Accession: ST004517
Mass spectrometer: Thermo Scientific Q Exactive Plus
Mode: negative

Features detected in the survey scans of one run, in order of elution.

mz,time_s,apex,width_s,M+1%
144.923,870,7.9e5,3,-
327.233,870,4.3e5,3,24
338.270,870,2.7e5,3,22
378.301,870,2.2e5,3,24
512.323,870,1.2e5,3,-
298.006,871,1.4e5,10,-
487.113,871,1.1e5,2,33
412.307,872,2.2e5,3,23
327.290,872,3.5e5,3,21
285.243,873,7.4e5,3,17
409.307,873,2.2e5,3,25
360.267,873,9.7e4,3,-
740.438,873,1.1e5,3,37
593.276,874,1.2e5,3,44
106.041,875,9.8e5,2,-
297.243,875,4.2e5,3,18
417.301,875,2.8e5,2,27
163.113,875,1.9e5,3,15
424.249,875,1.1e5,3,31
353.200,876,3.6e5,5,19
473.312,876,3.3e5,3,30
549.287,876,2.5e5,9,31
512.322,876,1.8e5,5,33
251.948,876,1.1e5,12,-
497.218,876,1.1e5,3,31
483.273,878,4.7e5,7,23
455.353,878,3.5e5,2,32
588.297,878,2.1e5,10,-
566.315,878,1.9e5,8,37
511.318,878,1.8e5,2,-
501.358,878,1.7e5,2,33
523.341,878,1.1e5,2,34
106.041,879,6.5e5,2,-
169.025,879,5.1e5,17,-
303.233,880,1.3e5,3,20
392.317,882,7.3e5,3,26
477.333,882,1.9e5,3,33
397.332,882,3.5e5,3,33
604.379,882,2.6e5,3,36
455.313,882,9.3e4,4,28
144.923,884,9.0e5,4,-
585.343,884,3.9e5,3,38
106.041,884,9.1e5,3,-
607.385,884,6.1e5,3,37
329.248,885,1.4e5,3,24
183.934,886,3.0e5,16,-
146.966,886,1.5e5,3,-
116.921,886,3.0e5,12,-
471.333,887,8.1e5,3,27
933.749,887,5.3e5,5,67
639.495,887,5.0e5,12,39
911.766,887,4.7e5,3,65
559.473,887,2.5e5,3,40
325.238,887,2.4e5,2,17
311.169,887,1.6e5,4,16
505.263,887,1.5e5,7,32
477.305,887,1.2e5,4,31
369.265,887,1.2e5,3,24
467.328,887,1.1e5,3,35
535.401,887,1.0e5,5,35
735.593,887,9.4e4,2,49
353.200,887,9.0e4,5,-
379.158,888,3.7e5,8,26
145.924,888,2.1e5,16,11
285.244,888,1.5e5,3,19
265.148,888,1.2e5,5,18
465.304,888,1.1e5,4,30
231.932,889,8.1e5,5,-
101.934,889,3.0e5,10,5
134.895,889,2.1e5,26,-
117.929,889,1.7e5,9,10
187.942,889,1.6e5,5,-
98.939,889,1.5e5,9,-
142.929,889,8.8e4,16,-
421.226,889,2.9e5,6,23
99.926,889,2.8e5,23,8
473.312,889,1.5e5,3,24
369.301,889,1.3e5,2,22
524.344,889,1.0e5,8,28
106.041,890,5.6e5,2,-
401.291,890,2.1e5,4,23
391.262,891,8.8e5,3,25
134.865,891,1.0e5,15,-
106.041,892,8.3e5,2,5
785.652,892,4.7e5,2,49
523.340,892,3.1e5,8,-
365.246,892,1.6e5,2,23
107.036,892,1.3e5,6,-
412.289,892,5.7e5,2,25
397.226,892,4.7e5,4,18
475.342,892,2.7e5,3,34
383.353,892,1.7e5,4,30
377.273,892,1.6e5,6,22
479.359,893,5.1e5,3,27
503.214,893,3.3e5,3,40
362.237,893,2.4e5,4,17
354.301,893,2.0e5,3,-
132.868,893,1.6e5,15,-
567.230,893,1.1e5,3,40
586.505,893,9.7e4,4,35
549.219,893,9.1e4,3,41
584.220,894,2.3e5,4,39
557.201,894,1.2e5,3,40
496.349,894,9.9e4,2,27
469.330,894,9.0e4,3,26
606.241,894,4.8e5,3,42
375.185,894,2.5e5,5,20
329.249,894,1.2e5,3,24
367.264,894,1.1e5,3,32
518.370,894,9.4e4,3,36
299.259,895,1.5e5,3,20
535.271,896,2.2e5,3,42
581.277,896,1.5e5,3,42
620.287,896,1.1e5,3,36
106.041,896,5.7e5,2,-
146.966,896,1.5e5,5,-
270.943,896,9.6e4,6,-
106.041,899,4.1e5,1,-
405.174,899,1.3e5,3,30
391.262,899,4.6e5,2,23
305.249,899,3.5e5,2,21
455.211,899,1.3e5,2,34
401.291,899,8.8e4,2,-
380.317,901,1.7e5,3,25
402.301,901,1.4e5,3,28
151.996,902,1.3e5,20,-
441.253,902,1.0e5,6,24
106.041,903,8.5e5,2,-
521.325,903,1.9e5,3,33
560.335,903,1.6e5,3,35
499.343,903,4.4e5,2,35
196.036,903,2.3e5,5,8
146.966,904,1.5e5,13,-
101.981,904,4.3e5,14,-
343.228,905,6.9e5,3,24
83.025,905,1.0e5,3,-
145.052,905,9.0e4,3,-
591.261,905,3.8e5,3,38
676.277,905,1.2e5,3,44
368.317,906,1.3e5,3,22
107.036,906,1.1e5,3,-
298.006,907,1.4e5,13,10
152.978,908,1.0e5,14,-
428.317,908,7.7e5,2,31
84.991,908,4.7e5,20,-
513.333,908,1.9e5,2,36
168.987,908,1.1e5,14,-
124.001,909,6.2e5,14,4
191.007,909,3.3e5,14,7
106.041,909,6.4e5,2,-
299.259,911,4.2e5,3,21
481.157,911,1.6e5,3,36
372.312,912,1.2e5,4,22
107.036,912,1.1e5,2,-
131.036,912,9.0e4,2,-
625.516,913,9.7e4,4,41
479.349,913,1.7e5,2,31
457.329,913,1.3e5,3,28
132.868,913,1.3e5,8,-
116.928,914,7.5e5,5,-
101.934,914,2.7e5,15,6
99.926,914,2.3e5,16,-
355.322,914,1.8e5,3,25
453.337,914,1.5e5,5,-
113.926,914,1.4e5,16,-
529.305,914,1.3e5,3,37
98.939,914,1.2e5,14,-
499.343,914,1.2e5,5,28
128.035,914,1.2e5,4,-
521.325,914,1.1e5,4,37
475.327,914,9.8e4,3,24
142.929,914,9.2e4,15,-
325.184,915,8.6e5,4,21
293.179,915,2.4e5,4,16
265.148,915,2.0e5,4,13
311.169,915,1.2e5,3,16
465.304,915,1.0e5,3,27
354.301,915,9.9e4,3,22
231.932,915,6.5e5,4,-
339.200,915,2.0e5,3,21
327.290,915,2.0e5,3,21
255.233,915,1.8e5,3,18
573.331,915,1.7e5,3,32
96.960,915,9.1e4,3,-
481.157,916,3.3e5,2,31
586.505,916,2.9e5,4,42
551.305,916,2.0e5,5,34
616.515,916,1.8e5,4,45
369.243,916,1.3e5,3,21
187.942,916,1.2e5,4,-
355.158,916,2.9e5,4,20
462.371,916,1.7e5,2,39
84.991,917,2.6e5,2,-
106.041,917,6.7e5,2,5
124.002,918,3.7e5,2,3
101.981,918,2.4e5,2,-
183.934,918,2.1e5,17,2
191.007,918,1.8e5,2,8
146.966,918,1.4e5,2,-
481.157,919,1.6e5,2,31
116.928,920,4.5e5,3,-
116.921,920,3.4e5,18,-
325.184,920,3.4e5,5,19
293.179,920,1.5e5,8,-
563.504,921,3.6e5,3,36
339.200,921,1.6e5,8,25
388.253,921,1.4e5,8,24
459.348,922,8.1e5,3,30
327.254,922,4.2e5,4,20
265.148,922,1.7e5,9,-
107.036,922,1.0e5,5,-
106.041,923,5.5e5,1,-
653.301,923,1.2e5,7,34
116.928,923,3.5e5,5,-
712.552,925,9.4e4,8,46
573.452,926,9.2e4,9,41
337.205,926,2.1e5,6,19
381.174,926,1.8e5,9,-
541.320,926,1.1e5,4,30
393.278,927,1.8e5,2,21
84.991,927,1.6e5,2,-
124.002,927,1.2e5,2,-
84.991,929,1.8e5,2,-
106.041,929,7.9e5,2,-
101.981,929,1.3e5,8,-
169.025,932,5.1e5,15,-
124.001,932,3.4e5,8,3
191.007,932,1.6e5,9,8
84.991,932,1.5e5,7,-
196.036,934,2.1e5,6,7
106.041,937,8.4e5,3,5
618.272,937,9.5e4,3,40
144.923,937,5.4e5,4,-
579.261,937,9.0e4,4,43
653.511,938,3.8e5,4,40
457.226,938,1.5e5,2,30
393.278,938,9.5e4,2,25
573.452,938,9.3e4,4,43
473.233,940,4.9e5,4,31
124.001,940,2.7e5,4,-
90.010,941,1.8e5,1,-
131.036,942,2.0e5,3,7
145.052,942,1.8e5,1,8
84.991,942,1.3e5,8,-
107.036,942,1.3e5,3,-
116.025,942,1.1e5,2,-
83.025,942,1.0e5,2,-
130.041,942,9.7e4,4,-
144.923,944,3.5e5,3,-
84.991,946,1.2e5,16,-
124.002,947,2.9e5,11,4
144.923,948,3.5e5,3,-
577.375,949,1.3e5,3,30
169.025,950,4.0e5,3,-
144.923,950,3.7e5,2,-
90.010,950,2.3e5,2,3
145.052,950,1.9e5,2,7
131.036,950,1.8e5,2,5
116.025,950,1.3e5,2,6
107.044,950,1.1e5,4,-
107.036,950,1.0e5,4,-
130.041,950,9.5e4,2,6
639.532,952,9.0e4,9,40
144.923,952,4.2e5,3,-
169.025,954,5.1e5,2,-
124.002,954,3.0e5,5,-
144.923,956,3.3e5,4,-
981.617,957,1.8e5,3,54
90.010,958,1.7e5,1,-
1020.630,958,1.6e5,4,59
131.036,958,1.3e5,1,-
145.052,958,1.1e5,1,-
529.642,959,1.5e5,6,13
84.991,960,1.2e5,3,-
124.002,962,2.7e5,6,-
131.036,963,2.0e5,4,-
90.010,963,1.7e5,2,-
145.052,963,1.6e5,4,-
107.036,963,1.4e5,2,-
107.044,963,8.8e4,2,-
144.923,964,8.5e5,2,-
327.290,964,2.8e5,4,21
525.326,965,2.1e5,5,29
339.200,965,2.1e5,4,20
116.921,965,2.0e5,8,-
573.452,965,2.0e5,5,43
231.932,965,1.6e5,6,-
265.148,965,1.5e5,4,14
116.928,965,1.4e5,8,-
283.264,965,1.4e5,3,19
101.934,965,1.3e5,8,5
293.179,965,1.0e5,4,16
144.923,965,9.0e5,6,1
600.521,966,1.8e5,4,38
383.189,966,1.7e5,5,26
99.926,967,1.3e5,9,-
183.934,968,2.0e5,6,2
84.991,968,1.0e5,2,-
676.407,968,8.9e4,3,43
124.002,968,1.8e5,2,-
106.041,968,5.0e5,2,-
473.233,969,2.3e5,8,33
124.002,970,2.4e5,2,-
639.532,970,1.1e5,6,38
106.041,970,8.1e5,3,5
84.991,972,1.1e5,3,-
169.025,972,5.1e5,15,-
124.002,973,3.2e5,10,-
196.036,973,1.8e5,7,8
131.036,973,1.5e5,2,-
145.052,973,1.3e5,2,-
90.010,973,1.2e5,2,-
116.025,973,9.6e4,2,-
84.991,975,1.2e5,6,-
106.041,976,4.6e5,2,-
619.421,977,1.0e5,3,38
90.010,979,1.2e5,2,-
131.036,979,1.1e5,1,-
145.052,980,9.8e4,2,-
485.283,981,1.7e5,13,33
84.991,981,1.2e5,4,-
196.036,984,1.8e5,7,9
84.991,986,1.6e5,7,-
145.052,986,9.3e4,2,-
124.002,987,3.8e5,7,-
639.532,989,1.0e5,6,42
815.587,989,9.0e4,3,55
431.317,991,9.5e4,3,26
106.041,992,9.1e5,3,-
144.923,993,4.1e5,12,-
144.923,995,4.1e5,2,-
169.026,996,4.9e5,17,-
443.248,996,1.6e5,5,33
528.264,996,1.1e5,5,38
489.253,996,9.1e4,9,33
169.026,997,5.8e5,7,-
106.041,998,7.1e5,2,-
124.002,1000,5.0e5,14,4
84.991,1000,2.2e5,18,-
298.006,1000,1.3e5,11,11
106.041,1001,8.2e5,3,-
90.010,1001,8.8e4,2,-
145.052,1003,1.5e5,2,-
90.010,1003,1.4e5,2,-
131.036,1003,1.4e5,3,-
107.044,1003,1.1e5,2,-
130.041,1003,8.9e4,2,-
819.551,1004,4.0e5,4,47
858.588,1004,2.7e5,4,54
144.923,1005,4.7e5,7,-
387.291,1005,1.2e5,4,28
131.036,1006,1.4e5,1,-
90.010,1006,1.3e5,1,-
145.052,1006,1.2e5,2,-
84.991,1008,2.3e5,2,-
169.026,1008,4.6e5,8,-
106.041,1008,2.9e5,2,-
106.041,1011,5.7e5,2,-
115.921,1011,9.2e5,8,-
124.002,1011,5.5e5,9,-
144.923,1011,4.7e5,6,-
84.991,1011,2.8e5,4,-
131.036,1013,1.4e5,2,6
90.010,1013,1.4e5,2,-
145.052,1013,1.3e5,2,7
83.025,1013,9.6e4,2,4
144.923,1014,5.2e5,3,-
169.026,1015,4.3e5,4,-
90.010,1016,1.2e5,3,-
116.921,1017,1.2e5,11,-
797.577,1019,2.4e5,4,46
758.565,1019,1.4e5,4,53
144.923,1019,5.6e5,5,-
99.926,1019,9.4e4,9,-
106.041,1021,7.3e5,2,-
84.991,1021,3.9e5,2,-
144.923,1022,5.2e5,2,-
298.006,1022,2.2e5,29,12
90.010,1022,1.6e5,2,-
145.052,1022,1.3e5,3,-
131.036,1022,1.2e5,3,-
191.008,1022,5.0e5,22,-
84.991,1022,4.3e5,9,-
152.978,1022,1.1e5,22,3
151.997,1024,1.1e5,18,-
84.991,1026,3.9e5,2,1
106.041,1027,8.7e5,3,10
381.338,1028,5.0e5,5,27
355.322,1028,2.7e5,5,25
90.010,1028,2.0e5,2,-
131.036,1028,1.5e5,2,-
145.052,1028,1.4e5,2,8
116.025,1028,1.1e5,2,-
144.924,1029,6.0e5,7,-
151.997,1029,1.2e5,4,-
84.991,1030,4.0e5,2,-
116.921,1031,1.5e5,13,-
557.458,1031,1.4e5,7,37
144.923,1031,7.0e5,2,-
169.026,1031,4.1e5,13,-
